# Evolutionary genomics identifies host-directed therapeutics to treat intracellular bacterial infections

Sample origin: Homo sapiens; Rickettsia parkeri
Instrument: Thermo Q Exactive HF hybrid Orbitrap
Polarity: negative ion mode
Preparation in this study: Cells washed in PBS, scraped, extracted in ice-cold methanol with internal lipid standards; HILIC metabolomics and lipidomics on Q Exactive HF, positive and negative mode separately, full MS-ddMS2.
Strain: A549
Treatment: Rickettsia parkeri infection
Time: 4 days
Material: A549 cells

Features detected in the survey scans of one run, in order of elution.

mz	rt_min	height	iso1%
860.490	4.47	1.8e5	-
828.564	4.48	1.3e6	51
735.482	4.48	5.2e5	-
684.462	4.48	4.3e5	51
830.340	4.48	3.9e5	-
820.573	4.48	3.4e5	39
675.391	4.48	3.3e5	-
508.374	4.48	2.7e5	-
532.405	4.48	2.2e5	-
533.407	4.48	2.1e5	-
862.620	4.48	6.2e5	57
834.589	4.48	4.5e5	63
848.602	4.48	4.2e5	-
465.326	4.48	4.1e5	-
331.266	4.48	2.2e5	-
351.327	4.49	6.3e5	33
893.556	4.49	2.5e5	-
537.489	4.49	2.1e5	-
744.557	4.50	3.3e5	-
453.395	4.50	2.2e5	-
795.521	4.50	4.9e5	-
804.502	4.50	2.1e5	-
818.519	4.50	1.9e5	-
825.558	4.51	7.9e5	-
662.477	4.51	5.4e5	47
1437.070	4.51	4.4e5	77
1446.106	4.51	2.5e5	-
712.295	4.51	2.4e5	-
316.104	4.51	2.3e5	-
819.524	4.51	2.2e5	-
413.291	4.51	1.9e5	-
685.527	4.52	1.1e6	52
619.435	4.52	6.2e5	45
827.556	4.52	4.2e5	-
425.364	4.52	3.2e5	-
808.570	4.52	2.6e5	-
1459.051	4.52	2.6e5	-
726.311	4.52	2.5e5	-
239.129	4.52	2.2e5	-
742.552	4.53	1.4e6	41
